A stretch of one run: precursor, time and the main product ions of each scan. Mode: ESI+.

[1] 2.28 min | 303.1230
137.060, 100
143.117, 17
171.110, 12
219.028, 11
127.088, 11
159.095, 10
178.079, 10
269.143, 10
300.142, 10
86.094, 10
113.057, 9
237.974, 9
284.271, 9
187.079, 8
253.134, 8
258.083, 8
158.999, 8
188.073, 8
265.153, 8
166.023, 8
177.128, 8
213.079, 8
193.057, 8
94.062, 8
134.080, 8
157.973, 8
230.113, 8
205.105, 8
249.152, 8
185.135, 7
251.153, 7
123.038, 7
172.121, 7
285.086, 7
199.184, 7
151.088, 7

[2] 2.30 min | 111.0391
96.008, 100
87.006, 60
79.015, 53
99.012, 51
97.026, 46

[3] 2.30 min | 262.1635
116.073, 100
209.161, 51
252.066, 50
201.147, 49
207.132, 48
241.113, 43
140.080, 41
153.094, 41
245.136, 41
211.090, 38
244.119, 38
102.053, 38
109.027, 38
207.095, 37
209.114, 36
215.185, 36
120.083, 35
219.014, 35
135.118, 33
257.007, 32
228.154, 31
246.167, 30
252.161, 30
101.057, 29
227.161, 28
168.110, 26
256.074, 24
245.111, 23
214.172, 21
98.978, 14
193.051, 12
244.150, 10
205.088, 8

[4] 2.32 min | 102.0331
88.023, 100
97.029, 42
100.027, 38
79.015, 35
88.092, 10

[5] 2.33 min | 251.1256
235.112, 100
173.084, 65
221.116, 64
86.096, 60
179.046, 60
231.060, 55
128.061, 51
105.035, 51
217.111, 46
175.099, 43
181.041, 43
218.111, 36

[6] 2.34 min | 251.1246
251.123, 100
197.138, 19
111.043, 19
235.048, 16
109.072, 15
183.063, 15
105.069, 15
164.964, 15
191.106, 14
238.072, 14
104.071, 13
173.086, 13
211.027, 13
217.103, 13
233.141, 12
235.118, 10
210.960, 9
97.110, 6

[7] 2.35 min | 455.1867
239.090, 100
240.099, 26
361.826, 19
173.084, 17
445.237, 16
239.135, 15
209.085, 14
406.227, 14
155.070, 13
182.077, 13
321.661, 13
140.068, 12
240.123, 12
251.123, 12
453.285, 12
297.112, 11
239.124, 11
283.152, 11
148.056, 11
241.106, 11
183.120, 11
257.103, 11
225.110, 10
331.107, 10
372.074, 10
342.206, 10
446.715, 10
238.824, 10
213.123, 10
279.235, 10
411.170, 10
286.221, 9
436.256, 9
409.137, 9
294.040, 9
296.205, 9

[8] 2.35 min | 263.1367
116.072, 100
245.123, 69
180.106, 66
250.745, 62
175.075, 58
251.088, 58
120.084, 57
235.094, 56
115.082, 55
218.117, 55
133.104, 54
121.098, 51
131.068, 48
173.090, 48
247.094, 46
181.108, 45
239.233, 45
227.125, 43
151.105, 42
208.085, 41
242.008, 39
209.148, 35
245.030, 35

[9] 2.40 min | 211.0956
99.041, 100
155.100, 62
169.083, 60
195.120, 58
114.089, 53
149.065, 52
193.120, 50
141.049, 47
169.124, 47
95.087, 44
133.085, 43
151.068, 40
153.096, 40
193.043, 37
83.049, 36
105.972, 36
193.138, 35
167.083, 34
111.049, 31
97.989, 29
186.925, 29
160.801, 28
152.875, 27
187.093, 27

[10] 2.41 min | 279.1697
120.081, 100
279.166, 93
239.093, 61
86.095, 58
235.051, 46
151.081, 43
263.166, 40
87.099, 40
211.079, 40
156.079, 39
162.092, 39
186.960, 39
219.122, 39
121.079, 37
149.096, 37
248.058, 37
127.077, 36
274.825, 36
234.167, 35
133.990, 34
97.061, 33
240.090, 32
259.032, 32
234.132, 31
137.093, 30
225.150, 30
189.127, 29
261.160, 29
159.001, 27
88.018, 27
171.063, 27
166.082, 26
242.144, 26
157.121, 26
131.079, 25
201.094, 24

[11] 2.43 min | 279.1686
120.078, 100
239.095, 50
279.171, 49
243.120, 38
132.112, 32
86.097, 30
273.166, 27
220.080, 26
243.169, 26
231.124, 25
89.062, 24
259.089, 24
169.137, 23
218.112, 23
154.103, 22
225.147, 22
191.081, 21
166.084, 20
233.159, 20
260.184, 20
83.067, 19
193.076, 18
243.042, 18
106.070, 17
240.088, 17
242.144, 17
244.159, 17
214.171, 16
161.129, 16
85.956, 16
189.069, 16
103.051, 15
159.096, 15
263.092, 15
193.098, 14
205.099, 14

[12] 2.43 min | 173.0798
155.072, 100
116.068, 58
127.041, 56
173.083, 53
142.054, 46

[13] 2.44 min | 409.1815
409.184, 100
239.087, 91
132.101, 78
169.119, 50
229.121, 48
355.168, 48
319.056, 46
207.140, 45
349.039, 43
120.081, 42
379.674, 40
283.035, 38
123.075, 37
245.052, 35
203.092, 34
109.060, 34
390.723, 33
397.063, 33
369.127, 32
203.046, 31
279.102, 30
376.061, 30
301.207, 28
371.801, 28
390.110, 28
407.281, 28
238.152, 27
367.113, 27
247.113, 26
254.153, 25
136.055, 25
391.151, 25
132.078, 24
323.196, 24
275.101, 23
320.069, 22

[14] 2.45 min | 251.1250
251.124, 100
131.170, 20
243.129, 20
233.129, 19
189.121, 17
101.059, 17
217.161, 17
143.103, 16
217.123, 15
134.062, 14
207.057, 14
188.966, 14
127.077, 14
137.096, 7
216.041, 3

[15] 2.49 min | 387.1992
207.141, 100
126.060, 53
171.123, 50
270.181, 50
281.072, 50
175.117, 49
276.121, 49
256.122, 48
165.092, 45
189.124, 43
234.129, 43
137.101, 41
223.100, 40
300.149, 40
173.071, 39
239.092, 38
254.042, 38
354.157, 38
95.093, 37
173.134, 36
360.070, 36
385.210, 36
225.152, 35
209.148, 34
254.156, 34
208.142, 33
183.114, 33
299.027, 33
149.097, 32
273.071, 32
331.103, 32
241.248, 31
361.040, 31
186.018, 30
387.203, 30
207.888, 30

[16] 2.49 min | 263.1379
88.038, 100
219.111, 94
243.114, 93
199.072, 88
124.085, 87
261.180, 81
170.113, 79
171.040, 78
230.116, 78
245.143, 78
163.111, 76
207.095, 76
246.145, 76
251.082, 76
198.119, 75
201.108, 70
202.110, 66
209.119, 64
177.051, 63
227.130, 63
210.124, 61
170.035, 60
227.165, 58
235.088, 55
209.154, 52
179.099, 42
248.142, 37
210.158, 27

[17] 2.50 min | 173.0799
173.078, 100
111.043, 33
155.072, 30
155.112, 28
132.005, 25
101.059, 23
114.086, 22
167.955, 21
156.032, 16
150.049, 6

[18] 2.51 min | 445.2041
265.144, 100
217.124, 43
376.223, 33
443.163, 31
382.200, 30
266.141, 29
431.874, 29
360.119, 28
113.057, 27
235.134, 27
193.086, 26
111.068, 26
211.113, 25
203.143, 25
259.073, 25
214.151, 24
415.256, 24
227.044, 24
405.422, 24
227.129, 23
429.106, 23
443.460, 23
103.035, 22
135.083, 22
240.086, 22
247.127, 22
324.165, 22
261.116, 22
430.235, 22
248.133, 21
251.101, 21
375.221, 21
179.112, 20
195.112, 20
443.109, 19
203.106, 19

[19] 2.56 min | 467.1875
467.192, 100
283.107, 61
219.143, 59
239.087, 50
193.098, 49
122.076, 45
286.167, 44
181.051, 43
269.136, 43
356.702, 42
136.074, 42
410.485, 42
183.085, 41
267.160, 41
281.139, 40
178.092, 39
359.146, 39
340.219, 39
139.108, 38
283.154, 38
257.131, 37
275.118, 37
279.182, 37
378.142, 37
458.216, 37
465.282, 37
429.131, 37
460.688, 37
287.143, 36
377.149, 36
87.101, 35
154.128, 34
223.101, 34
251.121, 34
338.183, 34
373.206, 34

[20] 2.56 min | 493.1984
220.067, 100
307.111, 92
450.901, 74
400.203, 69
390.213, 58
484.258, 58
136.072, 58
181.043, 57
283.162, 56
399.269, 53
489.737, 53
171.074, 53
253.181, 53
263.150, 53
490.278, 53
199.128, 52
148.066, 51
187.068, 50
200.989, 50
250.084, 50
457.685, 50
240.135, 49
328.179, 49
427.308, 47
180.084, 46
199.052, 46
267.105, 46
417.154, 46
120.077, 45
226.086, 45
277.106, 45
384.220, 45
419.719, 45
491.168, 44
222.072, 43
386.159, 43

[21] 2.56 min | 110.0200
87.088, 100
97.027, 88
96.008, 77
100.941, 66
86.997, 65
99.011, 64

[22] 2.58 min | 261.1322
261.130, 100
241.106, 71
206.103, 63
217.149, 55
225.110, 55
245.070, 55
207.106, 53
209.116, 50
180.114, 47
243.162, 47
251.082, 47
160.131, 45
124.083, 44
227.128, 44
140.999, 42
191.140, 40
207.157, 40
166.128, 39
131.971, 36
225.152, 36
158.998, 35
200.038, 35
210.155, 34
199.131, 31
209.151, 31
144.085, 29
99.047, 19
251.268, 19
253.112, 17
251.233, 11
251.968, 11
199.097, 10
252.729, 5

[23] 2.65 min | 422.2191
120.082, 100
84.083, 74
374.205, 66
86.098, 64
214.096, 63
241.069, 51
237.138, 50
129.107, 50
110.094, 49
201.108, 49
316.976, 49
355.685, 49
137.108, 47
167.070, 47
167.106, 47
268.087, 45
96.055, 45
195.062, 44
386.006, 44
404.926, 44
121.079, 43
265.137, 42
142.068, 41
239.090, 41
207.069, 41
273.087, 41
277.143, 41
370.216, 41
159.114, 40
136.074, 39
253.033, 39
288.131, 39
401.182, 39
409.278, 39

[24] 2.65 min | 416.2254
416.227, 100
215.036, 73
202.127, 68
217.132, 67
170.061, 66
393.025, 65
295.073, 62
127.017, 61
130.105, 61
296.116, 61
99.081, 57
115.046, 57
260.053, 57
219.140, 53
231.115, 50
120.101, 50
320.119, 50
203.110, 49
239.082, 49
325.039, 49
173.126, 47
211.125, 46
297.164, 46
383.176, 46
238.029, 45
141.056, 44
345.172, 43
202.106, 42
235.155, 42
247.101, 42
177.106, 40
186.971, 40
224.904, 40
351.677, 40
216.131, 37
347.177, 37

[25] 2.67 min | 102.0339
97.027, 100
99.531, 51
88.024, 39
91.749, 33
90.523, 23
99.701, 12
100.009, 11

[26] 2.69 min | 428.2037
428.204, 100
184.072, 50
104.106, 37
86.101, 36
321.865, 35
156.078, 28
411.202, 26
245.108, 26
253.143, 25
200.145, 24
215.141, 24
137.106, 24
269.163, 24
313.239, 23
302.112, 22
169.129, 21
245.139, 21
293.205, 21
241.103, 21
278.140, 21
102.053, 20
269.130, 20
422.224, 20
181.022, 20
207.023, 19
149.093, 19
161.025, 19
426.175, 19
426.261, 19
186.118, 19
216.146, 19
309.157, 19
411.477, 19
210.086, 18
227.059, 18
345.147, 18

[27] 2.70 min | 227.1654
209.149, 100
167.070, 82
85.066, 50
128.081, 48
190.063, 48
123.082, 47
125.094, 47
209.123, 47
127.110, 46
141.087, 44
208.098, 43
137.061, 42
149.064, 42
216.081, 41
145.096, 40
100.055, 40
111.087, 35
169.083, 35
105.033, 34
109.099, 31
191.140, 30
210.152, 29
191.103, 28
151.112, 15

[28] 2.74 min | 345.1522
345.150, 100
185.168, 45
329.246, 27
163.078, 24
291.159, 24
193.065, 24
175.038, 21
299.137, 21
187.131, 20
281.082, 20
161.096, 20
213.091, 20
215.133, 20
234.996, 20
263.108, 20
86.098, 19
132.943, 19
233.153, 19
256.125, 19
127.115, 19
247.085, 19
249.101, 19
282.079, 19
131.095, 19
213.148, 19
161.056, 18
239.091, 18
321.127, 18
95.046, 18
167.106, 18
217.130, 18
300.097, 18
166.082, 17
129.097, 17
297.150, 17
85.864, 17

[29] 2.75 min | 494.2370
281.135, 100
277.100, 52
279.132, 50
315.158, 49
120.083, 42
239.096, 42
145.050, 39
321.144, 38
159.106, 37
307.126, 37
226.110, 37
100.126, 36
237.095, 36
296.126, 36
186.129, 35
147.061, 34
420.995, 34
492.187, 33
492.504, 33
461.841, 33
84.083, 32
291.159, 32
158.097, 31
213.154, 31
129.102, 30
360.659, 30
102.051, 30
194.113, 30
323.167, 30
242.117, 29
157.134, 29
234.141, 29
251.117, 28
297.148, 28
139.035, 28
293.113, 28

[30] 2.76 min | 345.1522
345.153, 100
213.157, 21
307.113, 12
181.055, 12
327.096, 11
125.062, 10
127.077, 10
177.089, 9
215.139, 8
313.186, 8
257.068, 8
149.062, 8
176.961, 8
293.171, 8
126.102, 7
198.089, 7
165.054, 7
168.848, 7
267.089, 7
319.124, 7
155.105, 7
238.075, 7
316.099, 7
185.163, 7
242.148, 7
264.108, 7
182.053, 7
324.094, 6
179.109, 6
212.152, 6
92.058, 6
181.084, 6
325.183, 6
133.097, 6
309.117, 6
113.074, 6

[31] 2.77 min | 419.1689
330.110, 100
401.159, 86
205.089, 75
307.101, 66
249.112, 62
321.344, 53
127.093, 51
300.098, 45
206.140, 45
217.090, 45
226.122, 45
306.255, 45
185.113, 44
99.051, 42
145.051, 42
381.237, 42
265.103, 42
86.096, 41
202.070, 39
269.062, 39
219.134, 38
122.923, 38
125.128, 38
290.150, 37
323.121, 37
343.129, 37
171.136, 36
236.095, 36
174.059, 36
279.109, 36
291.109, 36
173.057, 35
188.095, 35
181.989, 34
211.056, 34
373.156, 34

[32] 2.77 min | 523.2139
307.112, 100
238.078, 32
220.064, 22
281.142, 19
509.308, 19
219.103, 18
183.108, 15
251.085, 15
364.091, 15
287.096, 14
246.198, 14
201.102, 14
488.224, 13
272.086, 13
516.304, 13
129.100, 13
195.184, 13
200.058, 13
249.149, 13
465.132, 13
242.129, 12
237.113, 12
283.142, 12
463.252, 12
483.244, 12
521.317, 12
176.021, 12
209.111, 12
244.110, 12
308.106, 11
521.190, 11
181.045, 11
239.081, 11
388.698, 11
265.142, 10
289.114, 10

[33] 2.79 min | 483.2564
267.156, 100
265.137, 32
265.109, 23
268.156, 21
181.050, 20
269.133, 19
239.091, 18
481.218, 16
121.068, 16
345.161, 15
279.119, 14
139.047, 13
153.123, 13
251.142, 13
133.106, 12
151.044, 12
184.072, 12
203.075, 12
253.086, 12
271.110, 12
465.286, 12
86.093, 12
235.079, 12
266.143, 12
373.736, 12
406.155, 12
466.222, 12
308.182, 11
422.179, 11
463.162, 11
97.027, 11
219.114, 11
343.100, 11
413.241, 11
421.179, 11
120.075, 11

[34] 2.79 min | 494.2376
279.139, 100
297.151, 86
211.074, 83
269.123, 35
211.099, 35
295.128, 29
280.138, 28
207.057, 27
225.087, 26
237.085, 26
276.171, 24
315.159, 23
297.193, 23
127.037, 23
416.285, 23
470.692, 22
163.055, 22
278.794, 22
299.124, 22
268.159, 21
106.052, 21
198.122, 21
265.150, 21
281.131, 20
283.125, 20
173.126, 20
279.957, 20
369.253, 20
494.244, 20
201.110, 20
218.111, 20
280.080, 20
434.149, 20
364.186, 19
138.062, 19
107.051, 19

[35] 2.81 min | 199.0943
140.049, 100
175.096, 72
83.014, 67
176.065, 61
158.047, 57
159.975, 56
199.092, 54
111.040, 53
174.090, 53
146.036, 52
130.999, 51
139.077, 51
181.121, 47
82.111, 46
99.041, 45
124.121, 45
134.048, 42
188.057, 42
135.942, 39
164.077, 16
172.207, 6

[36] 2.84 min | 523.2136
307.111, 100
238.077, 53
220.068, 41
308.115, 28
169.045, 16
307.146, 9
239.082, 8
309.121, 7
289.097, 7
512.962, 7
427.810, 6
256.147, 6
129.104, 5
221.071, 5
309.244, 5
503.307, 5
516.232, 5
170.049, 5
185.077, 5
477.953, 5
327.149, 5
234.132, 4
243.132, 4
159.079, 4
267.127, 4
502.222, 4
521.235, 4
200.060, 4
249.111, 4
298.110, 4
305.129, 4
220.794, 4
120.081, 4
199.061, 4
340.164, 4
181.049, 4

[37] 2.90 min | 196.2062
196.206, 100
183.061, 21
112.991, 20
155.025, 19
133.092, 17
153.091, 16
89.058, 15
169.129, 15
180.106, 15
141.988, 15
139.007, 14
174.988, 14
91.094, 13
179.083, 13
159.074, 13
97.118, 12
178.089, 9
149.096, 8
179.062, 5

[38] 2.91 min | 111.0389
87.004, 100
98.035, 66
87.071, 16

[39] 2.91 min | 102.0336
90.529, 100
88.022, 90
99.526, 83
100.029, 82

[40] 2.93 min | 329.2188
329.216, 100
149.060, 22
175.117, 22
155.106, 20
163.080, 18
165.074, 18
277.160, 17
264.173, 17
109.062, 16
95.082, 15
123.083, 15
200.136, 15
114.101, 15
275.108, 15
311.122, 15
237.093, 15
239.097, 15
270.162, 14
93.072, 14
109.106, 14
236.128, 14
311.184, 14
313.172, 14
112.086, 14
207.106, 14
219.075, 13
253.086, 13
284.113, 13
107.084, 13
209.099, 13
302.133, 13
103.052, 13
122.105, 13
123.113, 13
137.054, 13
287.126, 13

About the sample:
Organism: Homo sapiens
Mass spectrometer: maXis
Clinical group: psoriasis
Method: C18 reverse phase, ESI positive, maXis
Material: skin swab
Extract: ethanol-water (1:1)
Title: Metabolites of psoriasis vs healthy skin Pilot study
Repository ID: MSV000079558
